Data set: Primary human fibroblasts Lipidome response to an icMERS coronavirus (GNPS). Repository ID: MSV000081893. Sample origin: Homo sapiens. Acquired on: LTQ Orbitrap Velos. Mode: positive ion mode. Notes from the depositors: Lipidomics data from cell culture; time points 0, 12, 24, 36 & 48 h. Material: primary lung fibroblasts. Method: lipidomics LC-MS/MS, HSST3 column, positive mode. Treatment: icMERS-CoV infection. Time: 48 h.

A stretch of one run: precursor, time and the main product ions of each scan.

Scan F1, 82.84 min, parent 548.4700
intense: 120.996,122.128,133.086,196.872,223.064,286.040,357.409. moderate: 173.001.

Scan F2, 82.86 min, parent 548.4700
intense: 475.517,530.484,531.443. moderate: 295.307,399.432,412.138,419.420,445.304,463.202,471.363,474.760,485.492,487.699,488.482,489.478,490.488,502.483,503.529,505.427,512.625,513.562,540.105.

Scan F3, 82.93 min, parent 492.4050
intense: 447.448,474.451,475.360. moderate: 343.269,349.395,392.952,404.269,405.274,418.487,429.155,432.371,433.401,434.416,437.161,446.493,448.417,456.444,457.426,464.767,476.205,483.711,484.455.

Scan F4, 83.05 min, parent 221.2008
intense: 161.085,203.134. moderate: 85.025,137.181,163.114,165.195,179.172,180.181,193.215,203.970. faint: 97.041,109.903,125.099,131.146,139.143,141.004,149.030,157.970,185.150.

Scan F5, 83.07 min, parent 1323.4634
intense: 582.783,944.665,1071.334,1150.230,1186.687,1214.581,1250.360,1264.026,1266.086,1288.633,1307.307. moderate: 696.556,781.655,910.924,957.102,1010.750,1072.833,1269.658,1283.315,1293.527,1295.095,1315.844.

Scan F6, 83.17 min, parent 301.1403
intense: 243.185,283.292,284.218. moderate: 125.083,159.172,171.111,175.141,184.175,187.221,189.170,191.236,199.144,213.008,215.148,225.156,227.191,231.214,241.223,245.225,255.288,273.274. faint: 141.083.

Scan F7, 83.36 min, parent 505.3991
intense: 487.410. moderate: 281.053,282.067,283.146,351.285,355.199,417.223,445.312,446.097,447.330,449.467,463.465,469.510,470.549,488.694,496.907. faint: 165.176,335.411,421.488,428.460,461.487,497.520.

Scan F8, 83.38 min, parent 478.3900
intense: 460.525,461.409. moderate: 335.364,337.193,378.077,389.414,390.453,391.330,393.260,404.934,415.384,418.397,419.231,420.246,421.218,432.422,435.468,436.493,442.375,443.397,447.292,459.684.

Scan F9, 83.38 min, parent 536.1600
intense: 149.045,281.050,299.061,415.036,476.869. moderate: 167.055,221.084,223.063,239.094,320.919,341.017,344.976,359.028,417.856,451.862,503.107. faint: 147.065,302.908,322.914,326.964,358.844,434.859.

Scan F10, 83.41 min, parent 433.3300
intense: 98.984,210.950. moderate: 208.953,320.918,322.916. faint: 149.023,212.947.

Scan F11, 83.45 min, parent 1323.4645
intense: 686.674,695.834,719.683,1090.411,1153.277,1181.003,1238.775,1263.398,1273.902,1279.360,1280.160,1288.226,1292.738,1305.336,1321.294. moderate: 696.587,712.854,976.256,1053.273,1212.546,1278.645,1306.477.

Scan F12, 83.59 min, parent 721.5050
intense: 184.165,595.440,606.635,661.677,703.741,704.718. moderate: 353.323,437.364,451.295,465.547,547.555,576.942,603.668,623.687,636.616,637.313,645.722,649.453,660.787,662.894,686.784,702.860.

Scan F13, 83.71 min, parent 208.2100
intense: 208.169,208.205. moderate: 207.184. faint: 207.201,208.074,208.100,208.120,208.136,208.144,208.237,208.246,208.254.

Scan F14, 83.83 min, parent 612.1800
intense: 149.045,221.084,285.009,355.069,356.070,357.067. moderate: 167.055,222.084,223.080,239.094,241.090,281.051,282.050,283.048,286.009,287.006,299.061,300.061,301.058,402.982,417.034,420.991.

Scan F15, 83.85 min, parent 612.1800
intense: 355.072,356.068,357.067. moderate: 281.089,283.135,371.025,373.140,579.152,594.632,595.480. faint: 221.116,223.083,282.067,372.241,552.582,577.558,593.682.

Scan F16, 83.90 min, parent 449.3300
intense: 141.175,142.132,290.184,291.181,431.350. moderate: 99.118,100.034,143.159,149.038,151.044,289.160,308.268,309.234,361.224,364.040,389.335,390.353,391.311,413.408,421.401,432.339,433.140.

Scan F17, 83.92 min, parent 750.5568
intense: 364.327,390.438,392.444,626.740,732.588. moderate: 184.107,361.420,365.256,387.222,520.437,609.547,652.626,663.607,665.454,666.264,693.063,697.724,704.946,707.812,714.879,733.707,734.672.

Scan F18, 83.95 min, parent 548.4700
intense: 475.438,530.659,531.499. moderate: 296.318,305.299,341.416,361.195,362.266,380.308,419.473,461.403,463.264,471.385,486.382,488.381,489.384,490.437,502.451,512.385,513.411,519.453,540.096.

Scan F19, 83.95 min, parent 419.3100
intense: 149.023,360.838. moderate: 419.313. faint: 150.121,359.829,378.849.

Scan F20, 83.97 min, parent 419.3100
intense: 127.110,275.146,293.206,401.422. moderate: 85.085,148.972,166.976,265.279,359.315,361.226,383.419,402.383. faint: 141.171,261.219,275.821,279.225,289.285,335.237,363.224,373.349,375.442,377.223.

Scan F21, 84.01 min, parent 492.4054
intense: 447.307,474.411,475.354. moderate: 325.312,343.216,394.351,407.263,432.412,433.392,434.359,448.544,450.468,451.275,456.558,457.347,464.386,483.406. faint: 292.016,384.266,435.274,436.473,484.227.

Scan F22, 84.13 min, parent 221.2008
intense: 179.190,203.144. moderate: 113.119,137.174,147.193,149.161,151.172,161.136,163.116,177.158,178.229,180.164,185.147,204.025. faint: 105.089,123.094,129.078,139.085,145.111,158.994,193.169,205.086.

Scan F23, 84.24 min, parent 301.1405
intense: 240.217,283.229,284.152. moderate: 159.171,189.185,203.144,205.037,217.217,242.233,245.258,259.134,291.706. faint: 161.141,167.157,179.091,195.104,209.182,224.186,255.003,256.174,257.208,272.817.

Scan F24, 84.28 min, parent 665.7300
intense: 665.735. moderate: 352.393. faint: 353.396,356.388,646.721,647.726.

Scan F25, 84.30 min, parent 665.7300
intense: 609.505,646.902,647.884,648.814. moderate: 552.448,553.542,607.733,608.570,630.711. faint: 610.301.

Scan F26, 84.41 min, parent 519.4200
intense: 501.402. moderate: 281.205,368.856,457.361,459.375,460.551,461.313,463.347,473.423,502.409,503.241. faint: 337.365,357.383,376.787,389.287,434.212,435.185,448.982,455.501,484.550,491.478,511.421.

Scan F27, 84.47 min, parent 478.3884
intense: 418.330,419.156,433.329,460.388,461.353. moderate: 239.132,253.194,350.239,361.240,391.250,415.364,416.505,420.075,421.176,435.347,436.786,442.463,443.406,450.333,451.695,459.528,469.477.

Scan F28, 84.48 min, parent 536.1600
intense: 149.045,281.051,299.061,415.036,476.869. moderate: 167.055,221.084,223.063,239.095,320.919,341.017,344.976,359.028,417.856,503.107. faint: 147.065,297.082,322.915,326.965,358.844,434.860,451.862.

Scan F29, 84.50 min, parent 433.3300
intense: 98.984,210.950. moderate: 208.953,212.947,320.919,322.916. faint: 149.024.

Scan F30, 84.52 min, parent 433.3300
intense: 141.068,275.178,289.110,320.919,322.948,415.344. moderate: 99.102,127.089,149.057,208.980,211.081,293.217,307.282,319.046,321.843,373.246,397.324,416.367. faint: 154.111,274.240,377.462,389.338.

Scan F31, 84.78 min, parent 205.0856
intense: 135.082,149.117,177.189,187.172,188.069. moderate: 101.103,121.146,127.071,147.035,159.153,161.138,162.196,163.206,168.940,171.134. faint: 95.121.

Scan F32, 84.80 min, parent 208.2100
intense: 208.169,208.205. moderate: 207.184. faint: 208.074,208.100,208.109,208.135,208.236,208.246,208.255,208.263.

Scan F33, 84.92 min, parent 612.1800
intense: 149.044,221.084,285.009,287.006,355.069,356.069,357.066. moderate: 151.041,167.055,222.084,223.081,239.094,241.091,281.050,283.047,286.010,299.061,300.062,301.058,402.982,417.032,420.992.

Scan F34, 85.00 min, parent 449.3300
intense: 141.105,142.122,289.259,290.214,291.170,431.334. moderate: 85.108,100.093,143.138,150.053,263.250,308.269,309.308,389.420,391.309,405.198,407.317,413.421,421.408,432.495,433.270,441.024.

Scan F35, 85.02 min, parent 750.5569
intense: 364.337,732.650. moderate: 361.442,365.357,387.192,390.434,392.442,491.214,609.663,610.453,626.734,652.743,662.536,665.484,687.488,690.542,692.568,694.139,707.712,714.678,733.653,741.489.

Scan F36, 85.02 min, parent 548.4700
intense: 120.995,133.085,248.730,316.076,390.130,449.207,463.326,486.154.

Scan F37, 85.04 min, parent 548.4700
intense: 475.367,530.602,531.478. moderate: 305.192,306.245,339.214,362.319,380.262,418.388,463.170,471.475,472.709,488.432,489.226,490.441,506.683,512.447,513.427,514.303,520.551,529.992,532.542.

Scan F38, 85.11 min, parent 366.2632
intense: 306.194,348.316,349.368. moderate: 177.097,196.200,239.247,240.278,254.258,263.297,278.278,282.091,291.270,307.061,308.346,310.294,322.289,324.322,328.307,330.295,331.314,338.332. faint: 336.296.

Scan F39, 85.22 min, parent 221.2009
intense: 161.143,203.228. moderate: 179.183,180.097,185.178,204.143. faint: 113.153,118.944,123.117,129.849,134.156,151.157,176.209,187.200,189.237,191.173,206.068.

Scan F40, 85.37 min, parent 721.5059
intense: 184.073. moderate: 185.076. faint: 104.111,152.879,183.141,203.079,248.998,304.713,327.948,343.053,433.155,526.040,546.392,591.615,668.424.

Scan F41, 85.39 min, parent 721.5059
intense: 184.096,606.669,703.743,704.744. moderate: 493.469,517.531,533.552,574.881,580.709,595.484,597.676,636.484,647.689,658.630,660.366,661.363,662.198,663.589,675.483,685.872,702.750,705.504.

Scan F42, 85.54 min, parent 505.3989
intense: 487.502,496.946. moderate: 193.118,221.149,281.125,283.025,355.130,385.368,387.368,417.159,418.374,445.249,447.419,449.153,459.435,461.479,462.539,463.311,469.424,488.427,489.261. faint: 319.242.

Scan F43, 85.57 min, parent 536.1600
intense: 149.045,281.051,299.061,415.036. moderate: 167.055,221.084,223.063,239.094,320.919,341.017,344.976,359.028,417.856,476.869,503.107. faint: 147.065,297.082,302.909,326.965,358.844,434.860,451.863.

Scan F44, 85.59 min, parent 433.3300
intense: 98.984,210.950. moderate: 208.953,322.915. faint: 212.946,320.919.

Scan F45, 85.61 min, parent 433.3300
intense: 127.156,141.168,275.159,289.190,320.936,322.978,415.355. moderate: 99.119,149.032,209.059,210.997,293.216,307.293,318.917,321.999,323.984,373.195,416.318. faint: 319.943,375.384,397.408,405.413.

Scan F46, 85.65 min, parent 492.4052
intense: 447.336,474.463,475.482. moderate: 343.254,349.224,407.281,432.298,433.442,434.402,448.198,450.443,456.493,457.511,473.718,476.583. faint: 307.377,325.346,331.238,384.294,393.360,408.300,436.396.

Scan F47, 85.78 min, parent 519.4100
intense: 501.453. moderate: 281.217,323.294,369.450,387.325,390.313,407.392,434.017,443.426,445.372,457.312,459.407,460.731,461.387,462.724,473.477,475.376,484.307,502.432,503.278,510.781,513.021.

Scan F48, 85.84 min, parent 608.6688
intense: 590.737,591.721. moderate: 296.335,352.422,353.402,552.365.

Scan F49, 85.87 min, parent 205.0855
intense: 149.077,187.121. moderate: 85.064,109.130,121.061,123.082,135.087,145.122,147.110,163.112,177.143,188.056,195.147. faint: 163.977.

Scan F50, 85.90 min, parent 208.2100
intense: 166.159.

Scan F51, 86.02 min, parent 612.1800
intense: 149.045,221.084,285.009,287.006,355.069,356.070,357.067. moderate: 167.055,222.085,223.081,239.094,241.091,281.051,283.048,286.009,299.061,300.062,301.058,346.974,402.982,417.034,420.992.

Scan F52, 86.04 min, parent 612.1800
intense: 355.120,356.110,357.109. moderate: 283.136,373.144,579.183,593.595,594.655,595.531. faint: 221.151,223.087,269.055,281.053,281.974,357.873,371.202,527.161,552.553.

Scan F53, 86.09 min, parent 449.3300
intense: 141.089,142.087,289.172,290.178,291.154,431.476. moderate: 99.137,100.131,123.096,307.369,308.157,309.279,389.249,391.355,413.463,417.412,432.457,433.226. faint: 143.032,369.394,393.413,414.310.

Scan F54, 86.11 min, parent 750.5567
intense: 364.324,732.757. moderate: 361.375,387.357,390.369,392.376,507.680,601.291,609.384,614.855,620.788,626.742,632.773,663.635,689.104,690.550,692.556,706.990,707.859,731.997,733.709,739.448.

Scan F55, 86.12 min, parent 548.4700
intense: 98.968,106.901,120.995,121.044,133.085,170.919,194.891,205.983,411.427,446.903.

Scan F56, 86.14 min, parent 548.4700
intense: 475.510,530.415,531.454. moderate: 362.280,380.276,418.358,419.403,461.198,463.266,464.340,471.232,474.572,486.534,488.370,489.465,490.448,503.343,504.464,506.345,513.353,532.378,539.541.

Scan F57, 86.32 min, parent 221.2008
intense: 203.205. moderate: 118.145,161.073,175.106,177.059,179.028,204.127. faint: 105.115,113.084,123.128,135.162,136.897,141.109,149.117,151.140,180.110,185.240.

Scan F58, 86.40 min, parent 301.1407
intense: 240.292,283.255,284.343. moderate: 85.080,93.108,101.059,157.159,159.072,164.215,181.050,184.045,195.172,201.027,215.029,241.224,242.888,245.219,255.223,257.178,265.214,266.269,273.188.

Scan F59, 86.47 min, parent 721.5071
intense: 184.073. moderate: 185.076,357.149. faint: 95.086,106.901,144.187,149.927,223.818,254.038,292.171,404.677,437.202,452.220,616.304,696.153.

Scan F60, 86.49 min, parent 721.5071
intense: 606.661,661.668,663.599,703.051,703.810,704.775,705.592. moderate: 184.154,465.449,533.423,548.474,574.556,575.525,595.496,597.565,601.521,621.358,623.661,636.313,639.847,662.712,667.759.
